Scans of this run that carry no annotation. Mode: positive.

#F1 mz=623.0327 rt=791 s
strong (>30%): 540.006 623.033 477.992 558.018
medium (5-30%): 475.996 393.972 455.986 413.977 415.973 331.953 541.002 351.956 457.983 353.954 478.991 289.942 373.964 269.935 291.940 125.991 333.946
weak (<5%): 327.073 274.934

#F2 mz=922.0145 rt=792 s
strong (>30%): 922.016 301.138
medium (5-30%): 302.147 644.015

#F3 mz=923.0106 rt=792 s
strong (>30%): 301.140
medium (5-30%): 923.016 302.142 644.015

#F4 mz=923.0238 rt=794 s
strong (>30%): 301.139 923.013
medium (5-30%): 302.141 644.011 643.970

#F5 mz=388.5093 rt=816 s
strong (>30%): 327.075 328.081
medium (5-30%): 149.023 343.033
weak (<5%): 349.040 235.009 223.071 148.998 276.002 214.973 233.043

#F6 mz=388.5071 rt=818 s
strong (>30%): 327.076
medium (5-30%): 328.071 349.064 233.034 149.014 251.045
weak (<5%): 313.011 329.171 274.936 233.004 246.121 306.159

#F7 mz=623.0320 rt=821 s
strong (>30%): 540.006 623.032 477.990 558.015
medium (5-30%): 475.993 455.989 393.967 413.977 331.955 415.975 541.010 351.961 289.944 457.983 353.956
weak (<5%): 478.985 269.936 125.990 395.964 287.948 291.936 333.947 373.968 290.927 559.015

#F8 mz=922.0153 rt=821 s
strong (>30%): 922.011 301.139
medium (5-30%): 302.146
weak (<5%): 789.999

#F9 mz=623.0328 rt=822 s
strong (>30%): 540.005 623.032 477.989 558.017
medium (5-30%): 393.970 475.992 455.987 415.971 413.978 541.009 331.954 351.959 289.943 457.981 353.956 290.927
weak (<5%): 287.946 478.984 333.948 269.937 329.954 411.983 395.966 373.959

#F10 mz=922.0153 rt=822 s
strong (>30%): 922.016 301.141
medium (5-30%): 302.141
weak (<5%): 677.994 789.982 658.881

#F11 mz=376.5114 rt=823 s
strong (>30%): 149.021
medium (5-30%): 100.073 150.026 355.198 355.167 131.933 353.181 168.948 323.935 275.162 168.034

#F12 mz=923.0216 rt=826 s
strong (>30%): 301.137 923.008
medium (5-30%): 302.144 644.010 303.138

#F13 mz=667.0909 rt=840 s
strong (>30%): 622.030
medium (5-30%): 623.011 359.027 225.039 327.080 540.006 204.973 299.049 415.983 558.030
weak (<5%): 167.060 360.019 557.988 361.017

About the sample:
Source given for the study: animalia
MS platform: maXis
Preparation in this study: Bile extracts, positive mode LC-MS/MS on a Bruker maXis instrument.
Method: positive mode LC-MS/MS, maXis
Material: bile
Data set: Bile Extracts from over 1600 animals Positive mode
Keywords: Bile Acids, Animals, Bile Salts
